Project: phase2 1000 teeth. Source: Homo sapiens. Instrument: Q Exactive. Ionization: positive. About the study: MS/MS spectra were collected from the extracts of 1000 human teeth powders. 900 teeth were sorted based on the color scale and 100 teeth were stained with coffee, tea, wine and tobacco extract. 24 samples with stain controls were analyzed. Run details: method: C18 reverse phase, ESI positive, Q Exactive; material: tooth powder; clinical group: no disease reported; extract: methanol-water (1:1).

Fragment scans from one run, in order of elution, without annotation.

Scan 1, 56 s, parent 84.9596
MZ:84.960 abundance:1.000 / MZ:85.059 abundance:0.706 / MZ:85.081 abundance:0.130 / MZ:85.047 abundance:0.128 / MZ:85.040 abundance:0.125 / MZ:85.028 abundance:0.110

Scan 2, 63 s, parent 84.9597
MZ:84.960 abundance:1.000 / MZ:85.059 abundance:0.440 / MZ:85.040 abundance:0.117 / MZ:85.048 abundance:0.110 / MZ:85.028 abundance:0.094 / MZ:85.076 abundance:0.079 / MZ:85.081 abundance:0.077 / MZ:85.065 abundance:0.075 / MZ:85.085 abundance:0.013

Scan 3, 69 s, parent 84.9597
MZ:84.960 abundance:1.000 / MZ:85.059 abundance:0.417 / MZ:85.040 abundance:0.141 / MZ:85.028 abundance:0.090 / MZ:85.048 abundance:0.089 / MZ:85.081 abundance:0.088 / MZ:85.065 abundance:0.062 / MZ:85.076 abundance:0.058

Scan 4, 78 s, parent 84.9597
MZ:84.960 abundance:1.000 / MZ:85.059 abundance:0.315 / MZ:85.039 abundance:0.115 / MZ:85.065 abundance:0.110 / MZ:85.047 abundance:0.101 / MZ:85.028 abundance:0.095 / MZ:85.081 abundance:0.071 / MZ:85.076 abundance:0.048

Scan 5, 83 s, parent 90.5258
MZ:79.018 abundance:1.000 / MZ:88.023 abundance:0.444

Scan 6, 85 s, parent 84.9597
MZ:84.960 abundance:1.000 / MZ:85.065 abundance:0.314 / MZ:85.059 abundance:0.278 / MZ:85.040 abundance:0.125 / MZ:85.028 abundance:0.111 / MZ:85.048 abundance:0.110 / MZ:85.076 abundance:0.076 / MZ:85.081 abundance:0.058 / MZ:84.981 abundance:0.008

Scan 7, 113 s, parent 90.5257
MZ:79.018 abundance:1.000 / MZ:88.023 abundance:0.528

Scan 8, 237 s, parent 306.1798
MZ:113.060 abundance:1.000 / MZ:114.063 abundance:0.499 / MZ:115.064 abundance:0.381

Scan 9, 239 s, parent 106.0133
MZ:88.003 abundance:1.000 / MZ:106.013 abundance:0.125

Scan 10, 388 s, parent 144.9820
MZ:121.966 abundance:1.000 / MZ:100.112 abundance:0.141 / MZ:103.955 abundance:0.117 / MZ:144.982 abundance:0.071

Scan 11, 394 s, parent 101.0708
MZ:101.071 abundance:1.000 / MZ:101.079 abundance:0.217 / MZ:101.034 abundance:0.170 / MZ:101.115 abundance:0.049

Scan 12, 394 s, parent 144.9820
MZ:121.966 abundance:1.000 / MZ:100.112 abundance:0.153 / MZ:103.955 abundance:0.119 / MZ:144.982 abundance:0.069

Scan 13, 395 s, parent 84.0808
MZ:84.044 abundance:1.000 / MZ:84.081 abundance:0.556 / MZ:84.055 abundance:0.184

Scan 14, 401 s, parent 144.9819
MZ:121.966 abundance:1.000 / MZ:103.955 abundance:0.117 / MZ:100.112 abundance:0.102 / MZ:144.982 abundance:0.081

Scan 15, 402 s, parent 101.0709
MZ:101.071 abundance:1.000 / MZ:101.079 abundance:0.180 / MZ:101.034 abundance:0.176 / MZ:101.115 abundance:0.028

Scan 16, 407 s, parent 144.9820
MZ:121.966 abundance:1.000 / MZ:103.955 abundance:0.126 / MZ:100.112 abundance:0.124 / MZ:144.982 abundance:0.077

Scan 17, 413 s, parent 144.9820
MZ:121.966 abundance:1.000 / MZ:100.112 abundance:0.125 / MZ:103.955 abundance:0.118 / MZ:144.982 abundance:0.072

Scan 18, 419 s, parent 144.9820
MZ:121.966 abundance:1.000 / MZ:100.112 abundance:0.134 / MZ:103.956 abundance:0.117 / MZ:144.982 abundance:0.074

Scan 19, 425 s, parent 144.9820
MZ:121.966 abundance:1.000 / MZ:100.112 abundance:0.129 / MZ:103.955 abundance:0.127 / MZ:144.982 abundance:0.078

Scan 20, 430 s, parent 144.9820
MZ:121.966 abundance:1.000 / MZ:103.955 abundance:0.123 / MZ:100.112 abundance:0.111 / MZ:144.982 abundance:0.076

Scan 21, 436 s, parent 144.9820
MZ:121.966 abundance:1.000 / MZ:103.955 abundance:0.126 / MZ:100.112 abundance:0.109 / MZ:144.982 abundance:0.073

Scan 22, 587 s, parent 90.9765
MZ:88.004 abundance:1.000 / MZ:79.018 abundance:0.978 / MZ:88.023 abundance:0.426 / MZ:89.002 abundance:0.404 / MZ:90.977 abundance:0.304 / MZ:84.946 abundance:0.061

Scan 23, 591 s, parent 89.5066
MZ:87.004 abundance:1.000 / MZ:77.999 abundance:0.080

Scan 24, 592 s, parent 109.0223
MZ:86.006 abundance:1.000 / MZ:95.012 abundance:0.090 / MZ:77.001 abundance:0.081
